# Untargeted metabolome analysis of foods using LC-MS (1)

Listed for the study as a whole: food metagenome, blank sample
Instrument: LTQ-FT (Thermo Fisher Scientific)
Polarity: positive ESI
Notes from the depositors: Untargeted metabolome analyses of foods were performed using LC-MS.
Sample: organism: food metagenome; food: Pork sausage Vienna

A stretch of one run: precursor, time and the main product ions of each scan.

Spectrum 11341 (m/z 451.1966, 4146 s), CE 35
mz,intensity
338.175,100
433.285,48
297.334,25
415.173,24
391.369,21
436.275,19
419.191,16
423.333,11
405.268,10
367.316,9
363.259,9
354.873,8
413.405,8
365.210,8
417.993,7
271.709,7
409.113,7
431.890,6
311.000,6
166.993,6
387.358,5
370.365,5
157.203,5
435.085,4

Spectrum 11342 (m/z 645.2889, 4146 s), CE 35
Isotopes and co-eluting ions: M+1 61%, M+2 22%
mz,intensity
613.147,100
627.193,22
581.154,21
538.253,11
599.193,7
492.465,7
585.604,6
611.138,5

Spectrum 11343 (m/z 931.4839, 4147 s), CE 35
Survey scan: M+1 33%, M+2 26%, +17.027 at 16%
mz,intensity
869.892,100
671.421,96
583.474,92
715.297,92
693.915,90
613.684,45
780.350,37
335.230,37
880.438,27
573.807,21

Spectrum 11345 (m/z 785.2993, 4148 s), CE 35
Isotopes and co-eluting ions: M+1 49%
mz,intensity
607.407,100
635.248,83
563.500,26
767.268,13
321.248,7
581.344,5
653.185,4
501.437,4

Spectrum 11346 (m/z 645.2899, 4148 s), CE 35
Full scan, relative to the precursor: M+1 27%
mz,intensity
613.259,100
581.395,19
627.365,10
630.054,9
602.801,8
634.529,7
538.390,6
609.364,6
626.528,6
254.286,6
477.253,6
596.358,5
478.429,5
312.994,5
494.435,4
594.708,4

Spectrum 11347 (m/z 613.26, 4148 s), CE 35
mz,intensity
595.394,100
585.355,42
281.219,13
581.434,12
333.173,10
596.378,9
541.566,9
359.369,6
452.235,6
569.242,5
373.138,4
494.249,4

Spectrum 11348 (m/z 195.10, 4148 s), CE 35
mz,intensity
162.946,100
167.016,5

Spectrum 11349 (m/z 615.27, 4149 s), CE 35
mz,intensity
460.194,100
597.372,71
478.156,20
375.159,16
596.467,14
530.287,12
434.288,10
586.367,6
512.071,4

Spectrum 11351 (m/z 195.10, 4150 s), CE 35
mz,intensity
162.980,100
167.083,5

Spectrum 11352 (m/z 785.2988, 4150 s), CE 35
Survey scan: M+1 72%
mz,intensity
607.363,100
635.312,66
563.414,31
767.373,14
581.321,8
653.428,7

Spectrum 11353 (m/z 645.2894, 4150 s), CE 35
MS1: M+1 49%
mz,intensity
613.193,100
627.272,41
581.356,27
591.175,10
538.309,10
492.075,9
609.197,7
616.764,6
632.091,6
570.222,6
628.207,5
563.485,5

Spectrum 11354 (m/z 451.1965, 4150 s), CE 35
mz,intensity
338.237,100
402.361,28
327.136,27
433.186,25
369.676,23
343.812,20
391.230,17
419.046,15
434.473,12
397.482,11
436.331,11
193.048,10
341.303,10
198.056,10
255.922,9
331.213,9
321.127,8
420.306,8
280.905,6
241.082,6
415.254,6
443.090,6
292.859,6
325.327,6
432.234,6
242.970,6
389.460,5
393.411,5

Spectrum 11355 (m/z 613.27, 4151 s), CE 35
mz,intensity
595.475,100
585.296,51
581.316,18
594.671,15
281.197,10
333.097,10
301.205,9
584.414,7
577.290,7
477.462,6
432.294,6
604.357,5
471.659,5
359.443,5
425.284,5
567.324,4
529.008,4

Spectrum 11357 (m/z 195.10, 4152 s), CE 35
mz,intensity
162.981,100
167.053,5

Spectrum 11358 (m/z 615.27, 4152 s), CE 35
mz,intensity
460.318,100
597.279,78
478.148,19
596.469,16
375.222,13
512.220,11
586.441,5

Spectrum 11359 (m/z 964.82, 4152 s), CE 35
mz,intensity
931.577,100
907.161,56
932.523,20
885.537,17
879.030,15
881.070,14
951.178,12
860.530,10
720.205,10
919.157,8
846.656,7
831.535,6
769.747,6
544.036,6
927.985,6
795.127,5
678.593,5
946.291,4

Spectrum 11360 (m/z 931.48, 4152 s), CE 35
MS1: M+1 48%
mz,intensity
842.797,100
913.796,98
826.445,82
882.638,56
893.147,52
867.386,51
773.390,41
751.128,31
671.541,29
861.752,28
603.249,23
743.447,21
526.302,20
611.481,19
753.818,14
573.549,10
871.356,9
895.694,7
665.856,7

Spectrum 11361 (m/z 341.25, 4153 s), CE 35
mz,intensity
323.255,100

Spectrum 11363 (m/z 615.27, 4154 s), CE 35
mz,intensity
460.227,100
597.486,57
596.846,39
478.201,23
375.190,22
512.186,9
432.366,6
530.127,5

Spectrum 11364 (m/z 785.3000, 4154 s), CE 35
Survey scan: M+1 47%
mz,intensity
607.366,100
635.224,81
636.315,75
608.368,73
563.502,44
564.397,32
767.443,21
768.259,16
653.418,10
581.317,9
309.262,7
321.231,7
416.263,5
582.555,5
414.209,5
417.403,5
625.417,5

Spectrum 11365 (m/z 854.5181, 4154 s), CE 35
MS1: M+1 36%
mz,intensity
756.547,100
583.030,66
790.484,20
834.265,19
774.486,17
611.291,14
772.604,11
605.946,11
637.540,10
782.909,10
448.421,10
615.576,8
770.255,7
819.160,7
836.422,6
749.668,6

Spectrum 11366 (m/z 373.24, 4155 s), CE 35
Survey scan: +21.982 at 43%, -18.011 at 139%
mz,intensity
355.271,100
337.222,25
313.307,13
275.746,13
271.070,12
341.215,10
327.094,10
219.160,8
281.082,7
359.117,7
131.052,7
195.226,6
173.004,6
249.003,6
211.162,5
191.146,5
331.328,4
345.150,4

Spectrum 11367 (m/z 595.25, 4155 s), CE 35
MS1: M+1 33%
mz,intensity
567.381,100
577.522,5

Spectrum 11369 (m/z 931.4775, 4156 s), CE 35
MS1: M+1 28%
mz,intensity
620.341,100
609.726,78
871.184,73
581.719,60
746.777,46
626.581,43
841.443,39
807.564,38
776.343,35
859.511,32
887.648,30
671.162,24
843.751,16

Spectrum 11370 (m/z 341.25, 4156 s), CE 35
mz,intensity
323.240,100

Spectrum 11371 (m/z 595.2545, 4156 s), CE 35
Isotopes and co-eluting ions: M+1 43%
mz,intensity
567.362,100
577.378,11

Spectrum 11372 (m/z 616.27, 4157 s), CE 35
mz,intensity
460.193,100
461.210,54
597.257,50
598.281,49
478.219,25
479.320,11
375.223,10
376.269,5

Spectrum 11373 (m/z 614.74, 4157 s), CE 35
mz,intensity
460.253,100
597.289,68
375.192,39
478.290,38
596.443,18
586.306,15
582.516,13
512.279,12
281.284,10
578.662,10
587.478,7
301.198,6
393.356,6
331.056,6
535.237,5
333.276,5
432.650,5
507.074,4
425.313,4

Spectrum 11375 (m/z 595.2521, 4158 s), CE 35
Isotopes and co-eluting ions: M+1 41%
mz,intensity
567.352,100
577.258,11

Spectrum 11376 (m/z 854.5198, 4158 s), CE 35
mz,intensity
836.293,100
756.493,90
774.424,86
831.602,72
819.627,50
772.811,43
816.348,37
528.750,28
555.326,25
522.469,24
715.998,23
654.383,22
529.436,22
482.373,21
728.291,16
741.712,14
449.230,14
281.030,12
692.437,12
767.199,12
554.317,11
518.199,11
681.436,10
524.689,10
634.652,9

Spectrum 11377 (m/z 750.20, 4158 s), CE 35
mz,intensity
673.542,100
714.352,79
556.644,62
698.757,58
637.175,38
566.912,29
718.412,21

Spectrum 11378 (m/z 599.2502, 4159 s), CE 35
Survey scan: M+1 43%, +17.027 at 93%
mz,intensity
581.257,100
514.275,23
462.314,11
563.474,10
377.134,7
582.352,6
584.271,6
538.448,6
537.327,6
461.280,6
351.407,4

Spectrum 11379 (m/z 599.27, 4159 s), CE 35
mz,intensity
581.295,100
514.277,27
462.430,18
563.431,10
582.322,8
584.381,7
403.277,6
537.302,6
377.265,5
538.242,5
392.239,4
555.429,4

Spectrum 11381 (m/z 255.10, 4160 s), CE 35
mz,intensity
237.151,100
227.078,11
130.107,10
219.246,10
240.168,9
197.030,8
168.965,6
239.241,6
155.990,5
199.130,5
181.016,4

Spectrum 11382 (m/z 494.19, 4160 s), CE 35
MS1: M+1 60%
mz,intensity
476.273,100

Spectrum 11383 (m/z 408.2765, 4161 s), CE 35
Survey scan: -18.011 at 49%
mz,intensity
311.106,100
390.172,15
387.461,11
381.152,11
391.353,10
294.866,4

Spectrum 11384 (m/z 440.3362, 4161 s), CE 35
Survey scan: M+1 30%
mz,intensity
371.361,100
219.261,100
355.150,81
145.053,81
323.366,75
423.238,51
156.937,47
395.391,39
253.219,33
335.119,22
237.191,22
358.359,21
172.997,20
297.220,19
337.269,19
343.189,19
161.191,17
396.469,14
169.075,14
176.927,14
272.302,14
152.945,13
143.957,12
341.974,12
365.798,12
278.871,11
192.992,11
404.055,10

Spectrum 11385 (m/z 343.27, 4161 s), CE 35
mz,intensity
325.259,100
219.188,6
307.376,5

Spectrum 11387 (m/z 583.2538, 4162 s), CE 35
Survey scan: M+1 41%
mz,intensity
297.150,100
565.396,34
566.360,9
539.585,9
299.292,9
402.269,8
269.181,6
540.526,5

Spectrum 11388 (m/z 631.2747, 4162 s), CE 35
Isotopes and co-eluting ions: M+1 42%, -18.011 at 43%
mz,intensity
599.281,100
581.367,93
480.344,68
478.285,58
613.163,27
462.358,18
595.447,6

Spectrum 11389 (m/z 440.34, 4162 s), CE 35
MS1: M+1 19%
mz,intensity
219.158,100
355.314,68
422.237,62
237.232,54
279.271,54
363.399,44
173.075,41
145.141,40
409.353,26
405.323,19
261.315,19
187.151,18
137.086,18
213.077,17
384.219,17
134.984,16
217.165,15
130.861,15
425.259,15
177.099,15
426.151,13
407.903,13
431.446,13
161.189,13
310.279,12
293.310,11
180.925,10
357.182,10

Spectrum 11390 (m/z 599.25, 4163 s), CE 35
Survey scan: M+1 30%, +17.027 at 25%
mz,intensity
581.233,100
514.267,11
563.239,11
537.398,7
403.234,7
584.416,6
287.273,5
402.266,5
539.352,5
538.328,5
555.264,4

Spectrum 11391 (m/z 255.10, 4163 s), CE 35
mz,intensity
237.128,100
209.223,10
213.198,9
130.132,9
191.180,8
238.043,7
195.031,7
166.955,6
184.897,6
239.880,4

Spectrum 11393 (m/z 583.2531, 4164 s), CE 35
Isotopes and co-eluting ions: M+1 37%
mz,intensity
297.169,100
565.372,31
566.473,12
299.231,10
539.442,7
298.245,7
555.467,6
402.354,5
510.434,5
269.110,4

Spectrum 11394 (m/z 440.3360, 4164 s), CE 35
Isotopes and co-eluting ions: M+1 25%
mz,intensity
219.230,100
422.074,67
145.013,44
355.315,41
243.177,39
261.327,25
363.214,22
381.383,22
149.080,20
279.347,20
177.054,20
217.115,17
137.056,16
191.222,16
426.319,12
215.223,12
179.004,11
307.055,10
353.238,10
398.734,10
135.001,9
408.275,8
351.119,8
391.268,8
186.983,8
151.065,7
293.209,7
303.369,7

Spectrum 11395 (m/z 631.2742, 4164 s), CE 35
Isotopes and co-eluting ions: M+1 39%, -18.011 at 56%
mz,intensity
581.379,100
599.235,92
480.190,59
613.284,57
478.292,50
462.314,21
595.383,17

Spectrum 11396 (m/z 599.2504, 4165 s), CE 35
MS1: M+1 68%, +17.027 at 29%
mz,intensity
581.423,100
563.213,22
514.450,16
537.229,13
287.301,11
538.245,9
462.300,8
555.400,7
585.515,5
403.338,5
351.377,5
582.420,4
584.330,4

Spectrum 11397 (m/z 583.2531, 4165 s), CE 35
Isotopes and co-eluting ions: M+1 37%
mz,intensity
297.152,100
565.403,18
298.244,17
566.357,16
299.250,11
567.185,6
540.494,5
539.324,5
269.158,4
568.446,4

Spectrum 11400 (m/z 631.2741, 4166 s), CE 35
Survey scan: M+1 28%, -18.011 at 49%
mz,intensity
581.327,100
599.396,74
480.338,54
613.511,38
478.385,38
612.859,19
595.265,18
462.409,16
598.559,15

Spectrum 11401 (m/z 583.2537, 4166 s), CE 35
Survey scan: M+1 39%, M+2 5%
mz,intensity
297.130,100
565.367,31
566.407,17
298.182,17
299.248,13
567.380,7
402.248,6
539.381,5
269.316,4

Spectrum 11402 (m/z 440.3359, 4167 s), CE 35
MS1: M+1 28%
mz,intensity
243.288,100
422.958,85
219.153,72
144.897,47
163.214,43
244.206,38
344.834,38
381.206,34
135.001,34
278.931,33
382.980,32
187.233,32
326.355,30
355.164,28
352.259,28
297.192,27
364.346,26
218.214,25
177.983,24
328.319,23
377.136,22
220.123,22
367.327,20
432.964,20
234.246,20
176.886,19
181.044,18
425.882,17
